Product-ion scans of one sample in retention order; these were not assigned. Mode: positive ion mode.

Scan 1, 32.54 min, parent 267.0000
mz,Relative
249.2482,999
211.0660,195
169.0759,178
155.0364,147
250.1512,89
207.1216,88
221.2086,77
151.1502,68
193.0625,62
121.1370,61
191.2064,57
185.1917,52
99.1264,46
165.1328,41
171.0924,37
183.0299,37
195.1153,35
177.1984,35
143.0403,35
167.2163,35
135.0811,34
203.2584,31
139.0797,31
189.2017,31
225.9375,26
239.1239,26
225.1245,25
127.1280,25
109.0907,24
179.1140,24
232.1939,24
149.1636,24

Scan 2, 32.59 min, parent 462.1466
mz,Relative
445.1299,999
444.4129,148
443.3435,80
399.3524,79
417.3701,77
446.0263,51
383.3732,25
332.2449,23
381.2620,22
402.3513,22
304.1253,21
303.2233,20

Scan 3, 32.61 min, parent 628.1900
mz,Relative
341.2875,999
342.3382,266
610.5739,144
611.5485,126
565.0908,84
583.3784,72
269.1991,68
547.3950,57
609.6537,54
489.0991,49
371.0436,46
568.3567,44
505.2441,44
468.3043,37
203.0972,36
570.3303,33
542.8464,32
598.5452,31
529.4265,30
283.0196,29
592.8521,29
285.2874,28
267.3088,27
343.2196,26
565.8395,25
465.3535,25
396.3834,24
572.3191,23
569.3333,23
530.4986,23
546.6837,22
429.3672,22

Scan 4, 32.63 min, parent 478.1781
mz,Relative
433.3347,999
460.3905,403
237.0383,397
461.2770,349
371.1418,275
415.2612,177
381.2780,118
390.2865,96
397.1136,82
404.4904,76
442.4440,70
418.2526,69
443.4823,69
420.3442,64
155.1121,61
342.1460,56
422.5120,55
169.1281,52
273.1268,49
127.0788,48
348.2301,44
387.4073,42
115.0547,42
237.9940,42
323.2954,41
405.2759,41
335.1978,39
373.9372,39
435.7462,37
260.2397,37
355.2401,37
363.2506,35
181.1121,34
309.3270,34
297.2007,34
267.2839,34

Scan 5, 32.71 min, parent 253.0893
mz,Relative
235.1457,999
210.9238,658
194.9963,569
217.1498,161
192.9939,129
168.9697,64
207.1152,61
236.1136,54
177.1522,54
225.1537,41
125.1498,38
175.1433,34
181.1792,27
179.1605,27
123.1034,25
113.1041,21
147.1688,21

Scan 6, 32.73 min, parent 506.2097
mz,Relative
461.3464,999
371.1818,287
488.4069,277
490.1963,256
487.6813,141
155.1062,137
489.4238,127
443.3330,117
282.0297,114
284.0761,103
448.4636,73
419.4493,59
446.3151,58
418.0961,55
123.0944,53
283.0494,51
471.1363,42
297.1601,42
141.0432,41
281.1155,40
425.4250,35
376.2885,33
303.3037,33
408.3344,30
498.2328,30
137.0678,30
157.0877,29
213.1881,29
331.2298,28
373.2692,28
463.4265,28
449.3301,27
221.2238,24
302.2918,22
191.1384,21
352.4014,21

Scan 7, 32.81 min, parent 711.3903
mz,Relative
653.3961,999
693.6088,108
666.5787,44
652.2739,41
518.4398,37
654.3910,33
626.6702,30
613.5295,28
635.3718,27
587.5823,27
694.5613,25
620.6400,23

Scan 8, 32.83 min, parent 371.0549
mz,Relative
355.0267,999
328.9730,514
259.1323,306
352.9980,114
194.9810,112
128.9787,92
241.1325,68
146.9678,67
295.0298,59
311.0067,47
355.6816,35
325.2238,29

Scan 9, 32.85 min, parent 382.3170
mz,Relative
103.0408,999
175.1789,592
337.1135,402
364.2656,358
365.2422,131
346.1109,53
322.2841,48
324.2439,31
335.1909,29
305.3529,27
125.0253,26
325.1300,25
266.2859,21
252.1712,20

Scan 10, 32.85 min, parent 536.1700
mz,Relative
299.0620,999
281.0514,776
415.0369,580
149.0449,449
359.0287,164
344.9768,153
221.0843,134
341.0182,104
223.0638,102
167.0554,92
503.1070,75
239.0947,55
326.9655,42
147.0655,38
225.0429,27
297.0814,24

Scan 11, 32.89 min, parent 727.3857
mz,Relative
669.2271,999
629.5749,552
654.4526,273
709.4714,197
607.6218,125
653.4685,71
664.5527,55
667.3098,46
542.4412,38
683.3002,33
671.4486,30
642.3307,29
504.4960,27
364.3401,25
422.7516,24
586.5728,24
650.8906,23
597.2007,23
487.3924,21
525.5244,21
587.4787,21
640.6196,21
691.4517,20

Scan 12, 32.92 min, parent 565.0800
mz,Relative
370.9814,999
547.4059,296
546.4775,119
548.3116,87
505.3195,69
507.3758,62
477.1136,59
504.5230,45
474.7719,44
375.3632,41
471.2920,40
518.3658,37
521.3504,37
372.0379,36
194.9693,34
408.2980,31
431.2765,30
520.4962,29
502.4720,28
501.7381,27
519.6227,27
448.7627,27
465.6684,26
185.1078,25
307.2813,24
405.2418,24
461.4772,24
241.0623,23
355.2629,23
252.0959,23
271.2683,22
549.1418,22
478.1485,22
445.4107,22
192.0469,22
533.3173,21

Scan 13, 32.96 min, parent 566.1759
mz,Relative
522.1179,999
549.4401,695
521.4033,397
548.5150,360
281.0315,282
507.3224,220
509.1122,218
469.4484,209
299.0806,174
459.3647,155
485.4983,131
282.1007,130
437.3070,106
523.1736,105
297.0554,103
508.3547,101
524.8109,86
194.9879,86
525.4255,81
373.3369,76
470.3809,73
504.1452,72
510.8124,63
298.1605,62
430.4258,60
257.2519,59
497.4616,57
446.2217,55
519.9909,53
380.4290,53
438.3114,51
300.1039,51
550.4994,50
441.4839,49
227.9402,47
267.3231,46

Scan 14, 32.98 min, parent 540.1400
mz,Relative
522.9702,999
495.4494,125
477.4742,114
507.1817,94
521.4094,67
523.6068,65
282.9582,48
480.2915,42
301.0986,41
282.0607,32
299.0592,32
459.4063,31
281.0782,26
223.0941,25
505.4750,24
482.3223,22
284.0540,20

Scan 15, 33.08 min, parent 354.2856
mz,Relative
103.0351,999
175.0389,788
337.2028,407
266.9742,109
336.3344,97
309.2623,58

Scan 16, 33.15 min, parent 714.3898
mz,Relative
369.1832,999
613.2694,560
557.2066,519
313.1202,470
181.0261,404
283.1100,190
669.3315,166
245.0942,112
227.0455,88
189.0314,65
501.1471,51
297.1259,28
294.7389,25
100.1114,24
241.0602,23
322.9717,22

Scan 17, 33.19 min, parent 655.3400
mz,Relative
449.2029,999
448.2062,855
447.1940,385
392.1415,253
393.1429,184
637.5259,83
391.1768,81
354.2297,64
355.1744,61
449.9617,58
371.3153,58
638.4133,54
599.4630,54
579.4420,54
341.3549,49
419.1586,48
610.5865,43
384.2967,42
639.2062,40
592.4835,39
418.2445,39
369.3196,37
595.3727,36
255.2791,34
245.0998,32
417.3295,30
353.3166,30
625.4823,28
383.2923,27
273.2427,26
323.2377,26
145.0837,25
470.4902,25
465.3985,25
385.3013,22
611.8776,22

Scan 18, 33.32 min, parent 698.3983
mz,Relative
680.3929,999
600.5777,737
638.6843,351
635.5405,340
681.3351,310
574.5828,231
578.5242,214
295.1149,202
653.4153,190
563.4332,171
585.3750,167
335.1656,165
654.6680,153
369.2645,145
617.5576,135
577.2252,131
610.3645,130
601.3724,126
506.1782,112
221.0328,111
509.4093,107
573.4579,106
265.2413,105
425.4672,104
658.2454,101
640.6517,100
568.2989,94
367.4549,92
313.1454,89
666.4361,88
431.5138,88
564.4771,87
622.8651,84
557.5724,84
360.1998,78
297.9976,76

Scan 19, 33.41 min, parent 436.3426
mz,Relative
100.1123,999
98.9843,690
149.0236,604
251.0459,148
242.1590,82
237.1775,76
229.7493,75
136.0264,64
186.8897,63
384.6628,62
217.9708,62
250.0275,61
329.9428,60
343.3623,55

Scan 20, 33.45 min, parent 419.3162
mz,Relative
275.2066,999
127.1249,795
293.1426,719
401.2895,312
148.9633,135
402.2377,114
361.2131,90
356.2687,82
265.2942,75
345.4113,75
279.1804,64
374.2856,61
253.1731,48
363.3085,47
271.2701,43
289.2961,43
355.3121,37
141.1529,35
321.2834,29
261.1785,29
377.0786,29
338.2963,28
359.1382,25
268.1956,23
295.2120,23
277.1962,21
167.0091,21
287.2503,20

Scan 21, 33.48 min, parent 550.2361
mz,Relative
221.0848,999
355.0681,923
100.1122,833
95.0860,730
109.1015,674
530.2154,458
149.0448,416
241.2581,398
322.7283,391
281.0543,370
289.0905,351
275.1028,338
430.5125,327
220.7645,323
99.1023,321
216.8451,321
321.8902,305
327.8022,303
535.7166,300

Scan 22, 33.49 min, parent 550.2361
mz,Relative
445.0602,999
532.5502,203
355.0467,156
533.3425,146
429.1573,91
505.4337,86
487.3477,58
443.2003,44
514.2977,42
531.7953,37
462.2379,35
239.2225,31
221.1939,30
377.7414,26
401.1237,24
369.1765,23
295.0935,21

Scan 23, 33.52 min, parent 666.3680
mz,Relative
621.3115,999
509.1856,412
565.2489,122
335.1776,105
279.1150,93
453.1234,86
271.2063,70
433.1546,65
223.0522,44
215.1432,30

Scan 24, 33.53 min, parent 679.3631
mz,Relative
661.6267,999
662.6084,528
660.7295,448
621.3955,408
591.5105,294
534.5441,283
580.5302,266
549.5236,265
606.6336,246
615.8067,216
445.4713,202
366.3513,197
417.4108,197
605.3157,190
670.0421,180
459.2726,163
327.0544,156
184.1231,149
221.1731,147
128.1280,147
599.7891,147
487.4556,146
515.0411,144
635.0869,141
609.5595,137
503.4410,136
491.3130,129
505.7129,123
227.2510,120
650.8079,119
391.2834,118
506.5725,109
187.9931,108
546.6045,106
581.5795,106
347.9669,104

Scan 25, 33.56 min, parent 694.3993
mz,Relative
621.3361,999
551.5594,782
676.5851,551
631.6992,341
675.7031,339
677.5746,287
184.0012,277
649.5205,186
622.5221,164
550.5695,162
613.4983,160
648.6380,130
503.3042,124
509.4770,112
636.5035,99
657.9364,90
659.4664,87
605.4952,86
579.8173,80
634.5145,78
635.5533,76
283.2340,73
434.3703,72
311.3151,68
663.5253,65
579.1715,63
633.7045,63
595.4170,63
632.6250,62
658.5899,61
638.4424,53
637.3234,53
606.4425,53
541.3449,50
495.4602,50
576.3229,49

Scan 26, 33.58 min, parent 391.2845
mz,Relative
279.1147,999
148.9417,930
113.0912,348
261.0114,249
166.9896,159
373.3661,30
374.3201,24

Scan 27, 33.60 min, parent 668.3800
mz,Relative
623.3170,999
511.1916,275
510.1880,194
622.3152,124
567.2535,82
336.1797,59
435.1602,54
455.1284,49
454.1268,47
434.1561,45
280.1180,42
279.1154,40
223.0519,39
566.2486,34
272.2089,29
224.0560,27
509.1943,27
433.1519,27
337.1816,26
453.1211,23
273.2137,22
335.1766,21

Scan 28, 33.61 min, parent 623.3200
mz,Relative
623.3173,999
434.1580,279
433.1542,143
435.1602,127
147.1170,39
378.0948,35
244.9978,34
377.0919,28
148.1204,24
295.1096,15
296.1133,15
321.0293,13
189.1641,12
322.0318,12
379.0982,12
190.1672,11
239.0471,11
246.0011,10
223.0518,10
566.2510,10
279.1149,9
510.1894,7
567.2562,7
352.1751,7
511.1872,6

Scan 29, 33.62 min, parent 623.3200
mz,Relative
434.1811,999
433.1866,653
435.1984,301
566.3014,226
510.2545,174
567.2865,138
378.1158,114
377.1243,108
454.1707,76
352.1760,74
511.2547,71
321.0373,54
351.1888,52
509.2221,48

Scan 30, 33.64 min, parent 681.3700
mz,Relative
622.4100,999
621.3195,509
663.7441,243
496.3790,125
645.4739,122
617.6010,107
662.9301,106
636.4541,102
559.4142,91
625.3159,88
341.1722,76
487.0682,70
271.1729,58
633.4601,58
635.3937,57
395.4011,57
419.4370,55
589.4604,55
539.5892,53
623.4766,51
557.6827,50
339.2227,49
227.0746,48
628.4243,45
510.4214,43
189.0513,38
618.7739,38
577.5739,38
616.8763,37
397.2189,36
583.0154,36
607.6686,34
627.5562,33
583.8093,33
181.1477,32
664.6974,30

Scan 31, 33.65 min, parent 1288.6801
mz,Relative
1221.0410,999
1203.4513,966
810.8085,484
1103.8123,471
1142.8014,398
1190.7357,388
1030.8040,351
784.7026,322
1252.7601,289
1004.3804,258
1230.8218,234
1286.1501,152
836.7006,146
1148.6215,138
666.4066,81

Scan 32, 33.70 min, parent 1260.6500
mz,Relative
950.5996,999
1242.3427,162
1175.8890,96
1212.8364,75
646.5223,56
807.6140,50
997.3799,49
836.3695,48
665.8855,25

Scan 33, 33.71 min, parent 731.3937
mz,Relative
184.0588,999
713.4585,803
686.3457,358
633.4503,352
643.5159,236
392.3391,138
393.3781,135
601.4056,107
667.4971,105
590.7970,101
645.5267,95
621.6527,93
499.3948,85
635.5928,82
669.5865,82
546.7142,76
353.2220,76
503.5673,73
434.1348,68
510.4385,66
549.1826,64
529.4598,63
469.2557,61
695.5598,59
440.4326,57
615.6102,56
626.4648,56
356.0349,54
531.2808,54
427.6872,53
209.1339,52
384.1138,52
614.0345,52
668.5162,52
426.4328,51
527.3608,50

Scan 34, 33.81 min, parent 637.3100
mz,Relative
581.2433,999
637.3058,427
525.1803,286
393.0869,77
337.0242,25
469.1182,23

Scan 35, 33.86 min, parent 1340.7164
mz,Relative
719.3417,999
720.3981,519
1311.1215,121
1323.2443,117
775.6333,95
1280.9069,84
1300.9232,75
1255.5361,70
607.1823,65
750.9943,65
838.0520,65
604.2931,63
1305.4226,60
862.6241,58
1030.2115,57
739.2833,56
721.3271,55
316.0594,54
1266.8055,50
962.4342,48
1332.5579,44
1312.8827,43
1284.5393,39
906.6086,39
1295.4323,38
1254.6339,33
1091.5236,32
1211.2761,32
876.7656,31
503.8690,28
1135.4916,23
1058.0822,21

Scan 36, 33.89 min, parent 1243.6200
mz,Relative
622.2805,999
1225.4165,488
621.2759,400
1184.5630,373
1199.8015,242
969.4686,194
743.5366,188
1158.2250,175
1183.3113,173
434.4139,172
1222.1461,165
623.4548,134
1226.1757,111
683.4008,110
975.2639,107
887.2162,94
1035.4976,86
1160.3160,72
890.9250,71
737.4504,67
1059.0764,65
281.1491,58
808.6693,46
520.1990,44
1182.3422,43

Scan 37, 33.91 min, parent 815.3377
mz,Relative
184.0733,999
195.0359,201
116.9680,106
185.0770,52
196.0392,41
124.9996,35
337.2719,32

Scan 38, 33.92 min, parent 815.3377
mz,Relative
631.6289,999
194.9901,889
184.0273,432
630.6180,290
195.9485,191
337.2145,182
798.7111,144
797.6632,122
643.4768,51
629.5804,44
675.5659,35
771.4368,28
674.2942,26
185.0912,25
756.6339,22

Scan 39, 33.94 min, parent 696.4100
mz,Relative
621.3014,999
511.4769,210
678.4740,175
623.3944,138
622.2677,132
638.3483,97
651.5519,94
633.5072,88
679.4347,62
615.5331,60
598.3774,59
553.4592,44
636.5067,43
652.4709,43
660.4277,37
572.6333,31
571.4296,27
408.4811,26
578.2086,25
614.0985,25
311.1701,23
608.6644,23
580.0907,23
495.3250,22
294.0425,21
286.2105,21
584.7219,21
421.0243,21
450.2076,20
643.4851,20

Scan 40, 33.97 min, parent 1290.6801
mz,Relative
1272.8196,999
1087.9392,308
635.7151,298
794.7107,251
987.6123,241
1234.7848,222
310.3057,214
672.6611,213
942.8066,212
1105.8967,196
781.8926,191
1171.5980,186
577.4667,185
960.0103,179
1247.6123,174
1146.2894,163
1006.4783,138
690.6021,116
1136.8226,108
731.5254,100
1230.8628,100
920.2185,80
1253.6970,79
637.3881,60
1242.3025,43

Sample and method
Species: Mus musculus
Acquired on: LTQ Orbitrap Velos
Study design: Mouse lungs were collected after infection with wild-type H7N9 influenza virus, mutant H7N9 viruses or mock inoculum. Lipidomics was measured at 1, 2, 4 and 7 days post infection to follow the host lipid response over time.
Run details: material: lung; time: 4 days; method: lipidomics LC-MS/MS positive mode, LTQ Orbitrap Velos
Title: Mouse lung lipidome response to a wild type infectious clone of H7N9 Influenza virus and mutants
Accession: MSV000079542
